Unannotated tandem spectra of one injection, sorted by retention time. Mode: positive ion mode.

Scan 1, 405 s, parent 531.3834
529.372 (19) | 529.317 (24) | 471.342 (20) | 424.194 (20) | 409.219 (28) | 346.786 (48) | 331.001 (28) | 284.813 (32) | 283.259 (35) | 268.270 (24) | 262.866 (66) | 253.143 (22) | 237.096 (19) | 226.955 (41) | 200.953 (55) | 158.964 (22) | 90.977 (100) | 83.059 (19)

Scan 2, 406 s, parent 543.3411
543.345 (26) | 541.543 (17) | 540.533 (28) | 409.237 (6) | 408.243 (22) | 407.240 (79) | 362.848 (6) | 320.866 (11) | 312.292 (13) | 311.297 (19) | 295.865 (12) | 284.297 (14) | 256.263 (27) | 227.959 (6) | 226.876 (17) | 200.952 (100) | 151.083 (6) | 88.077 (6)

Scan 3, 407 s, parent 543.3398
543.340 (38) | 540.532 (23) | 476.293 (36) | 420.229 (10) | 408.249 (18) | 407.242 (100) | 336.932 (7) | 312.298 (13) | 294.862 (9) | 284.291 (8) | 283.271 (8) | 256.262 (14) | 252.884 (6) | 226.949 (8) | 200.953 (73) | 184.889 (7) | 158.966 (5) | 137.062 (6)

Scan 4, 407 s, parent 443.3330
443.333 (100) | 441.340 (8) | 441.196 (5) | 441.026 (6) | 386.299 (5) | 317.085 (10) | 311.301 (5) | 299.063 (6) | 270.079 (9) | 269.135 (7) | 262.854 (8) | 255.058 (11) | 253.061 (7) | 225.047 (8) | 184.885 (19) | 182.893 (8) | 175.034 (14) | 128.952 (15)

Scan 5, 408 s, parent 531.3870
531.385 (100) | 529.326 (8) | 418.969 (7) | 361.270 (7) | 341.910 (6) | 325.910 (8) | 311.307 (14) | 307.239 (7) | 283.259 (33) | 268.260 (7) | 242.239 (7) | 234.873 (7) | 196.206 (7) | 184.890 (11) | 158.962 (22) | 151.077 (6) | 97.097 (8) | 90.975 (18)

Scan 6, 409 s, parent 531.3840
531.386 (100) | 529.454 (5) | 528.501 (4) | 449.196 (7) | 402.330 (5) | 362.852 (4) | 312.293 (5) | 283.264 (34) | 256.262 (9) | 245.036 (3) | 237.097 (7) | 227.964 (6) | 226.950 (12) | 200.951 (5) | 174.953 (5) | 158.964 (26) | 150.136 (4) | 90.977 (15)

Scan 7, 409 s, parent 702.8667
605.511 (4) | 531.341 (5) | 455.230 (5) | 430.919 (9) | 396.881 (4) | 383.223 (4) | 362.922 (5) | 361.059 (6) | 294.867 (5) | 288.701 (4) | 286.910 (5) | 227.960 (4) | 226.952 (100) | 200.954 (4) | 158.965 (16) | 143.069 (4) | 106.969 (4) | 90.975 (6)

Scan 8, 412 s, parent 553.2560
553.257 (100) | 551.633 (13) | 551.313 (3) | 550.628 (22) | 437.266 (3) | 425.207 (2) | 419.184 (10) | 407.246 (2) | 352.889 (2) | 312.331 (2) | 311.287 (2) | 269.309 (2) | 253.230 (3) | 216.919 (3) | 200.950 (2) | 158.965 (5) | 83.062 (5) | 80.950 (4)

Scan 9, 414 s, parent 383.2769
383.278 (100) | 381.685 (9) | 380.206 (8) | 367.320 (7) | 267.116 (12) | 261.046 (6) | 250.173 (15) | 190.155 (9) | 184.890 (14) | 177.013 (6)

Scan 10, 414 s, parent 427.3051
427.301 (38) | 425.282 (16) | 424.326 (5) | 411.298 (4) | 357.439 (5) | 357.143 (4) | 267.866 (6) | 245.894 (5) | 242.848 (4) | 226.954 (18) | 184.888 (7) | 172.006 (5) | 171.005 (5) | 158.962 (32) | 121.030 (6) | 90.976 (100) | 83.088 (4) | 81.071 (4)

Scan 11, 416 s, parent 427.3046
427.305 (34) | 425.288 (14) | 424.445 (4) | 357.144 (16) | 343.127 (4) | 316.117 (4) | 226.995 (4) | 226.953 (17) | 223.980 (3) | 197.173 (4) | 184.901 (7) | 184.132 (4) | 167.104 (6) | 159.969 (4) | 158.963 (59) | 136.037 (4) | 128.115 (4) | 90.976 (100)

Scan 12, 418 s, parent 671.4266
671.426 (100) | 669.526 (8) | 669.323 (29) | 626.997 (9) | 580.875 (10) | 535.433 (11) | 435.172 (10) | 430.837 (14) | 429.875 (16) | 360.224 (15) | 355.071 (10) | 339.413 (11) | 336.927 (18) | 310.921 (10) | 302.860 (9) | 264.925 (30) | 226.948 (8) | 200.952 (61)

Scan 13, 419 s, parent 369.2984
367.287 (20) | 353.114 (23) | 328.145 (20) | 326.337 (19) | 324.133 (40) | 316.088 (30) | 285.289 (29) | 284.290 (26) | 255.142 (35) | 202.906 (14) | 184.887 (100) | 145.103 (24) | 126.942 (20) | 125.099 (23) | 93.071 (31) | 88.078 (28) | 83.057 (26)

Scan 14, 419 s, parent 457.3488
457.350 (100) | 455.326 (5) | 455.293 (5) | 455.230 (5) | 415.261 (6) | 320.863 (4) | 255.054 (5) | 252.868 (10) | 235.136 (6) | 227.198 (8) | 212.237 (5) | 200.245 (6) | 193.088 (5) | 187.000 (5) | 184.885 (29) | 158.963 (5) | 119.092 (6) | 90.976 (4)

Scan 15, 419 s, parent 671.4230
671.421 (100) | 669.338 (10) | 634.404 (8) | 604.378 (18) | 545.738 (9) | 466.832 (8) | 443.196 (8) | 408.240 (12) | 407.241 (36) | 361.215 (12) | 360.212 (82) | 310.925 (15) | 264.920 (20) | 226.953 (11) | 200.950 (35) | 158.961 (16) | 151.070 (10) | 128.950 (9)

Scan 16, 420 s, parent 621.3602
621.361 (100) | 619.405 (5) | 565.301 (4) | 558.025 (7) | 539.998 (31) | 521.305 (9) | 494.001 (5) | 477.992 (7) | 475.992 (7) | 455.988 (5) | 413.978 (4) | 393.976 (6) | 352.943 (5) | 334.947 (4) | 226.951 (6) | 216.921 (8) | 200.950 (6) | 128.952 (4)

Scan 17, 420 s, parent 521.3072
521.307 (100) | 519.285 (9) | 486.365 (9) | 483.331 (8) | 465.256 (9) | 453.235 (11) | 436.228 (15) | 421.259 (9) | 320.195 (8) | 313.276 (10) | 252.877 (18) | 250.888 (10) | 184.886 (21) | 167.055 (8) | 161.056 (8) | 133.103 (10) | 121.062 (9) | 83.086 (9)

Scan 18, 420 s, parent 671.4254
671.423 (100) | 669.338 (6) | 605.416 (6) | 605.374 (9) | 604.383 (43) | 470.967 (6) | 443.201 (6) | 408.242 (12) | 407.240 (69) | 398.269 (6) | 361.216 (24) | 360.212 (53) | 336.929 (7) | 279.158 (17) | 200.951 (48) | 193.083 (6) | 178.124 (5) | 90.979 (8)

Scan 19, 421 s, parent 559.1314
559.130 (100) | 557.376 (4) | 556.523 (4) | 499.300 (4) | 437.280 (4) | 427.312 (4) | 357.144 (5) | 301.212 (6) | 283.265 (8) | 260.177 (4) | 226.952 (8) | 225.042 (3) | 219.071 (4) | 216.922 (6) | 200.950 (5) | 158.964 (7) | 90.975 (8) | 83.060 (9)

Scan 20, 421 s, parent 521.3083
521.308 (100) | 519.343 (4) | 519.243 (4) | 518.372 (6) | 517.247 (4) | 466.238 (5) | 465.233 (8) | 367.234 (4) | 314.983 (4) | 294.213 (5) | 283.261 (4) | 252.880 (11) | 210.183 (4) | 184.974 (5) | 184.889 (14) | 167.050 (4) | 123.043 (4) | 90.974 (4)

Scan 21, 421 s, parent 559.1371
559.137 (100) | 347.266 (6) | 312.300 (6) | 311.297 (6) | 302.212 (5) | 301.212 (6) | 284.265 (4) | 283.266 (5) | 267.015 (4) | 227.034 (4) | 226.054 (6) | 218.922 (8) | 216.926 (15) | 200.958 (4) | 184.892 (5) | 158.963 (10) | 90.976 (10) | 83.060 (4)

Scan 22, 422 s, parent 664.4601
662.486 (11) | 661.486 (6) | 604.385 (4) | 438.206 (6) | 389.250 (4) | 347.213 (5) | 312.314 (5) | 260.127 (4) | 254.904 (4) | 252.871 (8) | 226.955 (9) | 200.953 (13) | 184.892 (5) | 160.114 (4) | 158.966 (8) | 136.062 (4) | 84.065 (5) | 83.061 (100)

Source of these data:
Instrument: maXis
Run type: medium control
Method: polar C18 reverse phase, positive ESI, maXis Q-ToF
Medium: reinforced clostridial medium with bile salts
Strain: Propionibacterium sp. 5_U_42FAA
Time: 72 h anaerobic incubation
Extract: methanol
Title: Human-associated bacteria cultured with bile acids
